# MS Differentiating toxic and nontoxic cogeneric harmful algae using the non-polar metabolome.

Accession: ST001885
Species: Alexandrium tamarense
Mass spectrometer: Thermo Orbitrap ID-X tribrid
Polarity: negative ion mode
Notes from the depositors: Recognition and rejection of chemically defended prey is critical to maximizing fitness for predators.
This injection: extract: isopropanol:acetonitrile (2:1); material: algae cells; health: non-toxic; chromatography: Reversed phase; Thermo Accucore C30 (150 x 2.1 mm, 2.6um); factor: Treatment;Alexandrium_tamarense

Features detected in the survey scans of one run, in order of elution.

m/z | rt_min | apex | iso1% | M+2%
401.005 | 7.91 | 9.2e4 | - | -
351.008 | 7.91 | 8.8e4 | - | -
1644.168 | 7.95 | 2.1e5 | 98 | 55
747.609 | 7.96 | 3.2e5 | 48 | -
356.998 | 8.00 | 8.2e4 | - | -
1687.081 | 8.03 | 1.1e5 | 99 | 89
1235.786 | 8.04 | 7.9e4 | 82 | -
383.014 | 8.04 | 7.8e4 | - | -
413.005 | 8.04 | 7.5e4 | - | -
306.919 | 8.10 | 8.3e4 | - | -
158.975 | 8.11 | 1.4e5 | - | -
520.911 | 8.12 | 1.4e5 | - | -
442.894 | 8.12 | 7.9e4 | - | -
351.008 | 8.13 | 8.0e4 | - | -
355.019 | 8.16 | 1.6e5 | - | -
565.047 | 8.16 | 9.4e4 | - | -
368.999 | 8.16 | 9.1e4 | - | -
591.027 | 8.16 | 7.7e4 | - | -
397.889 | 8.17 | 1.1e5 | - | -
551.034 | 8.17 | 9.3e4 | - | -
384.935 | 8.21 | 3.0e5 | - | -
452.923 | 8.21 | 2.8e5 | - | -
520.911 | 8.21 | 1.4e5 | - | -
374.906 | 8.22 | 7.6e4 | - | -
419.032 | 8.25 | 1.1e5 | - | -
291.008 | 8.26 | 1.7e5 | - | -
174.956 | 8.26 | 1.1e5 | - | -
300.102 | 8.26 | 8.3e4 | - | -
257.052 | 8.26 | 2.3e5 | - | -
479.091 | 8.26 | 1.1e5 | - | -
405.071 | 8.26 | 9.7e4 | - | -
303.057 | 8.26 | 8.1e4 | - | -
351.008 | 8.26 | 7.9e4 | - | -
305.023 | 8.27 | 9.1e4 | - | -
345.104 | 8.28 | 3.8e5 | - | -
923.735 | 8.28 | 1.1e5 | 52 | -
226.995 | 8.28 | 1.0e5 | - | -
180.973 | 8.29 | 3.4e5 | - | -
373.010 | 8.29 | 1.9e5 | - | -
300.098 | 8.30 | 8.6e4 | - | -
